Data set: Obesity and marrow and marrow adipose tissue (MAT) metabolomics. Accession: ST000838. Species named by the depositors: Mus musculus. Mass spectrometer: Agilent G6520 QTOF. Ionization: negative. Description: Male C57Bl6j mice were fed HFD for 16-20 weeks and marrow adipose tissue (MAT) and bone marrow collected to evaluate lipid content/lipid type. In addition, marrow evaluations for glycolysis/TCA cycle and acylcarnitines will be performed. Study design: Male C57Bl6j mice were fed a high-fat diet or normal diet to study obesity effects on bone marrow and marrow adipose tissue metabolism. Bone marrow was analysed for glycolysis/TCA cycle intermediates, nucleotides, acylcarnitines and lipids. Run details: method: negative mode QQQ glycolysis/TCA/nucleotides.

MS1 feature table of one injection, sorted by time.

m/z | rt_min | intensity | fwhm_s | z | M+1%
501.267 | 10.71 | 4.8e2 | 13 | - | -
502.262 | 10.71 | 4.5e2 | 9 | - | -
389.123 | 10.72 | 5.8e2 | 43 | - | -
304.062 | 10.72 | 5.5e2 | 14 | - | -
173.958 | 10.74 | 4.0e2 | 7 | - | -
227.202 | 10.76 | 7.8e2 | 38 | - | -
130.087 | 10.76 | 4.7e2 | 21 | - | -
155.867 | 10.76 | 4.5e2 | 10 | - | -
346.876 | 10.79 | 8.4e2 | 67 | - | -
168.989 | 10.79 | 6.1e2 | 28 | - | -
472.245 | 10.79 | 6.0e2 | 23 | - | -
250.978 | 10.79 | 4.9e2 | 9 | - | -
513.295 | 10.81 | 5.2e2 | 35 | - | -
517.278 | 10.81 | 4.2e2 | 22 | - | -
463.266 | 10.81 | 4.0e2 | 8 | - | -
330.921 | 10.82 | 5.9e2 | 13 | - | -
253.016 | 10.84 | 4.8e2 | 16 | - | -
367.063 | 10.84 | 3.9e2 | 8 | - | -
326.022 | 10.86 | 7.0e2 | 11 | - | -
263.055 | 10.86 | 4.5e2 | 8 | - | -
289.910 | 10.89 | 7.2e2 | 40 | - | -
331.105 | 10.89 | 7.2e2 | 13 | - | -
59.014 | 10.91 | 7.9e2 | 7 | - | -
486.254 | 10.91 | 6.5e2 | 29 | - | -
330.976 | 10.91 | 4.0e2 | 8 | - | -
358.155 | 10.92 | 4.1e2 | 23 | - | -
276.051 | 10.96 | 6.4e2 | 34 | - | -
316.066 | 10.97 | 7.7e2 | 21 | - | -
250.979 | 10.97 | 6.4e2 | 9 | - | -
515.286 | 10.99 | 6.5e2 | 22 | - | -
304.063 | 10.99 | 5.8e2 | 41 | - | -
431.178 | 10.99 | 4.3e2 | 9 | - | -
198.955 | 11.01 | 5.4e2 | 19 | - | -
367.071 | 11.01 | 4.4e2 | 17 | - | -
317.092 | 11.02 | 7.2e2 | 28 | - | -
261.059 | 11.02 | 6.9e2 | 12 | - | -
486.247 | 11.02 | 5.8e2 | 8 | - | -
402.995 | 11.02 | 5.2e2 | 7 | - | -
501.261 | 11.02 | 4.4e2 | 12 | - | -
415.181 | 11.02 | 4.0e2 | 9 | - | -
248.043 | 11.04 | 8.3e2 | 18 | - | -
288.068 | 11.04 | 6.0e2 | 39 | - | -
502.251 | 11.04 | 5.4e2 | 25 | - | -
380.978 | 11.06 | 5.6e2 | 9 | - | -
445.232 | 11.06 | 3.9e2 | 8 | - | -
311.171 | 11.07 | 8.6e2 | 6 | - | -
253.219 | 11.07 | 8.5e2 | 123 | - | -
155.864 | 11.07 | 4.6e2 | 15 | - | -
94.924 | 11.09 | 4.2e2 | 6 | - | -
330.090 | 11.11 | 4.7e2 | 10 | - | -
635.357 | 11.11 | 4.5e2 | 7 | - | -
282.250 | 11.12 | 5.7e2 | 12 | - | -
529.283 | 11.12 | 4.5e2 | 8 | - | -
270.901 | 11.14 | 5.5e2 | 22 | - | -
250.037 | 11.14 | 5.3e2 | 10 | - | -
174.840 | 11.14 | 5.3e2 | 11 | - | -
372.132 | 11.15 | 4.8e2 | 17 | - | -
514.269 | 11.17 | 4.3e2 | 15 | - | -
171.138 | 11.17 | 4.1e2 | 18 | - | -
621.315 | 11.19 | 6.5e2 | 12 | - | -
529.295 | 11.19 | 5.7e2 | 23 | - | -
513.299 | 11.19 | 4.9e2 | 6 | - | -
486.251 | 11.20 | 6.6e2 | 7 | - | -
348.870 | 11.20 | 6.5e2 | 9 | - | -
370.868 | 11.20 | 6.2e2 | 25 | - | -
241.219 | 11.20 | 4.2e2 | 9 | - | -
463.270 | 11.20 | 4.0e2 | 9 | - | -
290.905 | 11.22 | 4.9e2 | 6 | - | -
130.088 | 11.22 | 3.8e2 | 6 | - | -
415.177 | 11.24 | 5.4e2 | 13 | - | -
360.140 | 11.24 | 4.6e2 | 22 | - | -
261.057 | 11.25 | 7.2e2 | 18 | - | -
348.873 | 11.25 | 4.8e2 | 9 | - | -
248.046 | 11.27 | 6.7e2 | 5 | - | -
347.091 | 11.29 | 7.1e2 | 25 | - | -
257.931 | 11.30 | 5.6e2 | 27 | - | -
282.254 | 11.30 | 4.3e2 | 11 | - | -
253.022 | 11.30 | 4.0e2 | 10 | - | -
366.892 | 11.32 | 8.3e2 | 6 | - | -
152.884 | 11.32 | 5.0e2 | 24 | - | -
727.354 | 11.32 | 4.1e2 | 8 | - | -
194.906 | 11.35 | 7.8e2 | 42 | - | -
396.865 | 11.35 | 6.9e2 | 15 | - | -
501.266 | 11.37 | 6.7e2 | 27 | - | -
269.247 | 11.37 | 4.3e2 | 20 | - | -
367.072 | 11.37 | 3.9e2 | 16 | - | -
389.117 | 11.39 | 6.0e2 | 10 | - | -
331.100 | 11.40 | 6.8e2 | 10 | - | -
293.892 | 11.42 | 5.0e2 | 32 | - | -
372.137 | 11.42 | 3.8e2 | 5 | - | -
209.934 | 11.44 | 7.7e2 | 38 | - | -
501.268 | 11.44 | 6.6e2 | 18 | - | -
463.261 | 11.44 | 3.9e2 | 5 | - | -
329.094 | 11.47 | 8.1e2 | 71 | - | -
227.200 | 11.47 | 5.5e2 | 21 | - | -
635.360 | 11.47 | 4.0e2 | 13 | - | -
276.052 | 11.49 | 8.1e2 | 24 | - | -
288.067 | 11.49 | 6.2e2 | 28 | - | -
311.906 | 11.49 | 5.7e2 | 29 | - | -
269.250 | 11.49 | 5.2e2 | 11 | - | -
